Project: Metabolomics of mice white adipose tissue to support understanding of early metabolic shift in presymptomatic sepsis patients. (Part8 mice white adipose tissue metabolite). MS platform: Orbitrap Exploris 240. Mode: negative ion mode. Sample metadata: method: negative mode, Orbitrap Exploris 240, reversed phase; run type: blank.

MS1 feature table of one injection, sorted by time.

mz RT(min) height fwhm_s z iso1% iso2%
673.742 11.40 4.7e4 111 - - -
306.859 11.40 3.6e4 6 - - -
365.884 11.40 3.1e4 10 - - -
602.765 11.41 3.9e4 4 - - -
744.784 11.41 3.9e4 9 - - -
173.876 11.41 3.3e4 15 - - -
398.887 11.41 3.1e4 30 - - -
333.864 11.41 2.8e4 7 - - -
237.959 11.41 2.7e4 7 - - -
530.792 11.41 2.6e4 4 - - -
218.868 11.42 3.7e4 10 - - -
256.921 11.42 3.7e4 7 - - -
790.695 11.42 3.5e4 15 - - -
146.884 11.42 3.5e4 20 - - -
556.720 11.42 3.3e4 8 - - -
417.850 11.42 3.2e4 7 - - -
191.946 11.42 3.2e4 18 - - -
75.009 11.42 3.1e4 3 - - -
538.826 11.42 3.0e4 5 - - -
594.838 11.42 3.0e4 24 - - -
224.888 11.42 2.3e4 6 - - -
102.934 11.43 9.4e4 6 - - -
257.920 11.43 4.3e4 76 - - -
200.859 11.44 9.1e4 3 - - -
127.942 11.44 5.6e4 13 - - -
515.823 11.44 4.6e4 15 - - -
328.891 11.44 4.2e4 11 - - -
202.929 11.44 4.1e4 11 - - -
494.815 11.44 3.2e4 5 - - -
235.827 11.44 3.1e4 12 - - -
138.899 11.44 2.8e4 7 - - -
117.000 11.44 2.4e4 3 - - -
306.908 11.45 3.4e4 12 - - -
219.951 11.46 1.1e5 16 - - -
181.907 11.46 3.6e4 9 - - -
367.877 11.46 3.4e4 16 - - -
522.777 11.46 3.4e4 6 - - -
262.858 11.46 3.3e4 14 - - -
147.942 11.46 3.0e4 3 - - -
612.748 11.46 2.8e4 5 - - -
199.894 11.46 2.8e4 18 - - -
591.763 11.46 2.7e4 5 - - -
588.818 11.46 2.7e4 5 - - -
260.902 11.46 2.6e4 10 - - -
223.951 11.47 3.7e4 9 - - -
189.940 11.47 3.0e4 7 - - -
209.929 11.47 2.4e4 8 - - -
248.922 11.48 4.2e4 78 - - -
426.829 11.48 4.1e4 43 - - -
324.908 11.48 3.2e4 61 - - -
179.903 11.48 2.8e4 6 - - -
463.890 11.49 4.0e4 30 - - -
263.866 11.49 4.0e4 7 - - -
778.712 11.49 3.8e4 7 - - -
141.936 11.49 3.5e4 3 - - -
384.874 11.49 3.1e4 28 - - -
167.924 11.49 2.8e4 13 - - -
468.817 11.51 4.6e4 13 - - -
136.906 11.51 3.6e4 77 - - -
267.935 11.51 2.9e4 5 - - -
134.988 11.51 2.6e4 3 - - -
312.837 11.52 4.7e4 6 - - -
142.929 11.52 3.1e4 5 - - -
166.994 11.52 3.1e4 9 - - -
114.949 11.52 3.0e4 11 - - -
678.797 11.52 2.4e4 7 - - -
214.880 11.53 4.0e4 9 - - -
348.839 11.53 3.4e4 7 - - -
582.881 11.53 3.2e4 14 - - -
130.984 11.53 2.9e4 9 - - -
355.849 11.55 3.7e4 22 - - -
186.934 11.55 3.5e4 13 - - -
598.778 11.55 2.4e4 6 - - -
102.934 11.56 7.2e4 5 - - -
173.876 11.56 3.6e4 4 - - -
146.898 11.56 3.1e4 7 - - -
271.228 11.57 4.7e4 7 - - -
357.922 11.57 3.5e4 17 - - -
557.814 11.57 3.3e4 6 - - -
214.926 11.57 3.1e4 5 - - -
530.792 11.58 3.9e4 7 - - -
204.974 11.58 3.4e4 19 - - -
154.974 11.58 2.5e4 9 - - -
417.850 11.59 3.3e4 3 - - -
522.776 11.59 3.1e4 6 - - -
318.891 11.59 2.6e4 7 - - -
302.874 11.60 3.6e4 39 - - -
474.781 11.60 3.5e4 11 - - -
538.802 11.60 3.3e4 5 - - -
553.876 11.60 2.9e4 9 - - -
193.997 11.60 2.6e4 13 - - -
126.905 11.60 2.5e4 6 - - -
481.793 11.60 2.5e4 13 - - -
541.824 11.61 3.6e4 12 - - -
276.896 11.61 3.4e4 4 - - -
321.872 11.61 2.7e4 10 - - -
102.933 11.63 5.5e4 5 - - -
246.908 11.63 3.6e4 3 - - -
176.949 11.63 3.6e4 25 - - -
330.899 11.63 3.4e4 6 - - -
261.881 11.63 3.3e4 7 - - -
407.879 11.63 3.2e4 17 - - -
285.853 11.63 3.2e4 9 - - -
146.884 11.63 3.0e4 7 - - -
123.911 11.63 2.6e4 4 - - -
256.921 11.64 3.4e4 13 - - -
290.890 11.64 3.3e4 9 - - -
365.884 11.64 3.1e4 5 - - -
258.890 11.65 4.3e4 26 - - -
124.891 11.65 4.0e4 42 - - -
344.864 11.65 3.6e4 27 - - -
518.832 11.65 3.4e4 12 - - -
778.711 11.65 3.2e4 9 - - -
641.776 11.65 3.1e4 4 - - -
667.705 11.65 2.7e4 5 - - -
617.768 11.65 2.5e4 7 - - -
451.808 11.66 3.6e4 17 - - -
202.929 11.66 2.6e4 11 - - -
147.942 11.67 2.7e4 13 - - -
488.778 11.67 2.4e4 8 - - -
426.103 11.67 2.3e4 5 - - -
219.951 11.68 9.3e4 8 - - -
102.934 11.68 7.6e4 6 - - -
557.871 11.68 3.3e4 7 - - -
530.791 11.68 3.2e4 11 - - -
414.851 11.68 3.2e4 24 - - -
186.853 11.68 3.1e4 8 - - -
339.233 11.69 4.6e4 5 - - -
367.877 11.69 3.5e4 8 - - -
262.888 11.69 3.5e4 32 - - -
669.749 11.69 3.4e4 18 - - -
488.808 11.69 3.0e4 4 - - -
535.807 11.69 3.0e4 10 - - -
594.839 11.69 2.7e4 13 - - -
199.887 11.70 5.5e4 78 - - -
507.876 11.70 4.0e4 59 - - -
598.854 11.70 4.0e4 18 - - -
463.890 11.70 3.6e4 6 - - -
398.887 11.70 3.6e4 20 - - -
100.953 11.70 3.4e4 10 - - -
320.834 11.70 3.1e4 5 - - -
162.933 11.70 3.1e4 3 - - -
260.981 11.70 2.5e4 5 - - -
748.723 11.71 3.3e4 16 - - -
309.857 11.72 4.2e4 69 - - -
678.797 11.72 3.7e4 7 - - -
102.957 11.72 3.3e4 5 - - -
141.936 11.72 3.3e4 12 - - -
306.908 11.72 3.0e4 13 - - -
538.826 11.74 3.8e4 9 - - -
404.954 11.74 3.3e4 10 - - -
128.871 11.74 2.7e4 7 - - -
130.984 11.74 2.7e4 6 - - -
214.880 11.75 3.5e4 6 - - -
343.893 11.75 3.4e4 16 - - -
538.800 11.75 3.3e4 3 - - -
218.868 11.75 2.9e4 5 - - -
208.977 11.75 2.8e4 11 - - -
209.919 11.76 4.9e4 7 - - -
176.949 11.76 3.2e4 13 - - -
766.695 11.76 3.2e4 9 - - -
187.873 11.76 3.1e4 9 - - -
670.029 11.77 7.7e4 5 1 65 80
476.830 11.77 6.3e4 38 - - -
294.880 11.77 4.2e4 141 - - -
256.867 11.77 3.6e4 34 - - -
450.842 11.77 3.1e4 19 - - -
203.074 11.77 2.9e4 5 - - -
200.859 11.78 1.1e5 3 - - -
183.856 11.78 8.6e4 3 - - -
184.856 11.78 6.6e4 72 - - -
114.949 11.78 3.7e4 7 - - -
131.944 11.78 3.6e4 18 - - -
202.929 11.78 3.2e4 8 - - -
330.899 11.78 3.2e4 6 - - -
89.941 11.78 2.9e4 8 - - -
672.780 11.79 4.4e4 45 - - -
260.902 11.79 2.9e4 6 - - -
299.825 11.79 2.5e4 7 - - -
216.870 11.80 3.6e4 68 - - -
556.720 11.80 3.3e4 23 - - -
451.808 11.80 3.3e4 6 - - -
147.935 11.80 3.0e4 4 - - -
519.778 11.81 4.5e4 34 - - -
793.690 11.81 3.4e4 16 - - -
292.883 11.81 2.8e4 11 - - -
204.897 11.81 2.7e4 4 - - -
209.928 11.81 2.5e4 4 - - -
619.768 11.82 5.8e4 9 - - -
515.823 11.82 5.1e4 47 - - -
517.779 11.82 2.4e4 3 - - -
495.791 11.83 3.3e4 9 - - -
305.910 11.83 2.5e4 5 - - -
100.953 11.83 2.4e4 4 - - -
83.931 11.85 5.0e4 15 - - -
544.818 11.85 4.5e4 32 - - -
218.952 11.85 3.9e4 38 - - -
259.872 11.85 3.7e4 4 - - -
230.905 11.85 3.5e4 8 - - -
251.915 11.85 3.2e4 8 - - -
248.922 11.85 3.2e4 13 - - -
385.163 11.85 3.1e4 10 - - -
141.868 11.85 3.0e4 5 - - -
588.820 11.85 2.6e4 9 - - -
426.103 11.85 2.5e4 7 - - -
402.851 11.85 2.4e4 4 - - -
756.740 11.86 4.3e4 16 - - -
328.891 11.86 3.0e4 15 - - -
520.910 11.86 3.0e4 6 - - -
214.926 11.86 2.6e4 4 - - -
221.842 11.86 2.6e4 13 - - -
175.962 11.87 7.6e4 7 - - -
207.931 11.87 6.5e4 21 - - -
489.825 11.87 5.8e4 20 - - -
262.858 11.87 4.3e4 18 - - -
124.891 11.87 3.7e4 40 - - -
535.807 11.87 3.2e4 4 - - -
591.762 11.87 2.9e4 5 - - -
483.791 11.87 2.8e4 9 - - -
102.933 11.88 8.0e4 8 - - -
251.938 11.88 4.6e4 182 - - -
394.817 11.88 3.9e4 10 - - -
744.784 11.88 3.9e4 6 - - -
541.824 11.88 3.3e4 9 - - -
166.994 11.88 3.3e4 8 - - -
557.813 11.88 2.6e4 6 - - -
388.890 11.88 2.3e4 11 - - -
121.923 11.89 4.2e4 150 - - -
147.939 11.89 3.1e4 13 - - -
624.707 11.90 3.8e4 76 - - -
266.896 11.90 3.6e4 10 - - -
417.849 11.90 3.5e4 28 - - -
517.779 11.90 3.3e4 15 - - -
690.749 11.91 3.6e4 38 - - -
256.867 11.91 3.2e4 4 - - -
75.009 11.91 2.6e4 9 - - -
576.863 11.92 4.7e4 57 - - -
384.874 11.92 4.5e4 22 - - -
553.876 11.92 2.9e4 11 - - -
261.901 11.92 2.6e4 5 - - -
130.984 11.92 2.5e4 7 - - -
602.766 11.92 2.4e4 4 - - -
324.846 11.93 3.8e4 5 - - -
178.904 11.93 3.6e4 9 - - -
641.776 11.93 2.8e4 9 - - -
274.960 11.94 4.8e4 121 - - -
335.882 11.94 3.3e4 5 - - -
202.929 11.94 3.0e4 6 - - -
166.920 11.94 2.9e4 15 - - -
181.907 11.94 2.7e4 18 - - -
357.922 11.96 3.5e4 14 - - -
106.944 11.97 8.9e4 7 - - -
102.934 11.97 8.2e4 7 - - -
657.749 11.97 5.6e4 22 - - -
132.923 11.97 5.4e4 31 - - -
223.951 11.97 4.8e4 36 - - -
519.778 11.97 4.7e4 10 - - -
147.935 11.97 4.0e4 8 - - -
228.897 11.97 3.6e4 26 - - -
89.941 11.97 3.6e4 28 - - -
579.812 11.97 3.5e4 3 - - -
466.796 11.97 3.3e4 9 - - -
166.994 11.97 3.2e4 28 - - -
455.787 11.97 3.1e4 13 - - -
451.808 11.97 2.8e4 11 - - -
494.816 11.97 2.5e4 13 - - -
308.864 11.98 4.0e4 18 - - -
154.974 11.98 3.9e4 18 - - -
162.933 11.98 3.6e4 13 - - -
403.850 11.98 3.1e4 7 - - -
348.839 11.98 2.8e4 24 - - -
530.792 11.98 2.7e4 5 - - -
159.008 11.98 2.5e4 7 - - -
367.877 11.99 3.4e4 10 - - -
238.858 11.99 3.3e4 13 - - -
208.977 11.99 3.1e4 7 - - -
474.781 12.00 4.2e4 36 - - -
314.848 12.00 4.1e4 11 - - -
407.879 12.00 3.2e4 18 - - -
319.890 12.00 3.2e4 11 - - -
130.984 12.00 3.0e4 5 - - -
750.721 12.00 3.0e4 5 - - -
538.826 12.00 3.0e4 18 - - -
236.920 12.01 3.1e4 20 - - -
321.872 12.01 2.7e4 24 - - -
306.908 12.01 2.7e4 5 - - -
100.953 12.02 3.7e4 15 - - -
333.865 12.02 3.6e4 13 - - -
535.807 12.02 3.6e4 30 - - -
204.974 12.03 3.5e4 37 - - -
355.849 12.03 2.8e4 3 - - -
398.887 12.03 2.6e4 11 - - -
356.129 12.04 3.4e4 3 - - -
667.705 12.04 3.3e4 7 - - -
147.942 12.04 3.2e4 14 - - -
462.878 12.05 9.4e4 40 - - -
171.879 12.05 4.9e4 231 - - -
117.000 12.05 3.2e4 12 - - -
256.921 12.05 3.1e4 9 - - -
157.863 12.05 2.7e4 11 - - -
437.814 12.07 3.1e4 47 - - -
187.098 12.07 2.8e4 7 - - -
748.724 12.07 2.8e4 6 - - -
306.924 12.07 2.7e4 8 - - -
256.868 12.08 3.4e4 33 - - -
464.164 12.08 3.3e4 23 - - -
220.945 12.08 3.3e4 5 - - -
136.906 12.08 3.0e4 10 - - -
403.850 12.08 2.8e4 5 - - -
167.924 12.08 2.5e4 6 - - -
102.934 12.09 7.2e4 5 - - -
165.844 12.09 4.6e4 205 - - -
193.997 12.09 3.1e4 5 - - -
539.826 12.09 3.0e4 10 - - -
94.917 12.09 2.6e4 4 - - -
806.754 12.09 2.5e4 8 - - -
446.833 12.10 2.9e4 7 - - -
394.818 12.10 2.7e4 7 - - -
218.868 12.10 2.3e4 13 - - -
408.843 12.10 2.3e4 5 - - -
324.846 12.11 2.8e4 5 - - -
594.838 12.12 3.8e4 12 - - -
306.859 12.12 3.4e4 11 - - -
191.946 12.13 3.6e4 23 - - -
302.874 12.13 2.9e4 4 - - -
553.876 12.14 3.1e4 8 - - -
248.922 12.14 2.9e4 18 - - -
766.695 12.14 2.6e4 5 - - -
147.939 12.15 3.3e4 3 - - -
603.795 12.15 2.5e4 6 - - -
209.928 12.15 2.5e4 5 - - -
102.934 12.16 7.3e4 5 - - -
176.949 12.16 3.3e4 11 - - -
218.952 12.16 3.2e4 3 - - -
860.678 12.16 3.0e4 7 - - -
142.929 12.16 2.3e4 7 - - -
146.884 12.18 3.3e4 29 - - -
165.894 12.18 3.2e4 4 - - -
673.706 12.18 2.7e4 5 - - -
203.074 12.18 2.6e4 11 - - -
328.891 12.18 2.5e4 16 - - -
372.901 12.19 3.4e4 6 - - -
178.904 12.19 3.2e4 13 - - -
257.920 12.20 4.1e4 29 - - -
414.851 12.20 3.0e4 13 - - -
481.792 12.20 2.6e4 4 - - -
130.984 12.21 3.6e4 9 - - -
517.779 12.21 3.5e4 12 - - -
214.880 12.21 2.9e4 17 - - -
236.920 12.21 2.8e4 6 - - -
538.801 12.22 2.9e4 8 - - -
591.762 12.22 2.8e4 11 - - -
488.779 12.23 3.0e4 20 - - -
152.978 12.23 3.0e4 5 - - -
337.876 12.23 2.8e4 4 - - -
292.883 12.23 2.7e4 9 - - -
102.933 12.24 6.2e4 3 - - -
342.854 12.24 5.0e4 101 - - -
357.922 12.24 4.2e4 43 - - -
285.853 12.24 3.8e4 17 - - -
519.778 12.24 3.7e4 14 - - -
256.921 12.24 3.7e4 10 - - -
530.792 12.24 3.3e4 5 - - -
483.792 12.24 3.2e4 13 - - -
488.808 12.24 3.2e4 15 - - -
320.834 12.24 3.1e4 20 - - -
722.793 12.24 2.6e4 7 - - -
518.831 12.25 4.8e4 113 - - -
598.854 12.25 4.7e4 44 - - -
394.818 12.25 4.0e4 9 - - -
417.849 12.25 3.4e4 4 - - -
355.850 12.25 3.3e4 20 - - -
290.890 12.25 3.1e4 3 - - -
482.811 12.25 2.4e4 9 - - -
522.776 12.26 3.7e4 7 - - -
276.896 12.26 3.1e4 7 - - -
553.876 12.26 3.1e4 6 - - -
608.736 12.26 3.1e4 7 - - -
181.907 12.26 2.7e4 10 - - -
200.859 12.27 1.1e5 3 - - -
241.914 12.27 7.3e4 9 - - -
201.866 12.27 5.2e4 16 - - -
410.812 12.27 4.6e4 223 - - -
165.894 12.27 3.9e4 14 - - -
690.749 12.27 3.7e4 3 - - -
174.952 12.27 3.3e4 3 - - -
168.836 12.27 3.1e4 5 - - -
128.871 12.27 2.5e4 3 - - -
557.871 12.29 4.0e4 31 - - -
306.859 12.29 3.2e4 5 - - -
335.881 12.29 3.0e4 8 - - -
377.891 12.29 2.6e4 7 - - -
141.868 12.29 2.6e4 11 - - -
365.884 12.30 4.3e4 22 - - -
147.939 12.30 4.1e4 33 - - -
384.873 12.30 4.1e4 5 - - -
302.874 12.30 3.9e4 40 - - -
325.907 12.30 3.8e4 38 - - -
507.876 12.30 3.5e4 25 - - -
556.720 12.30 3.3e4 8 - - -
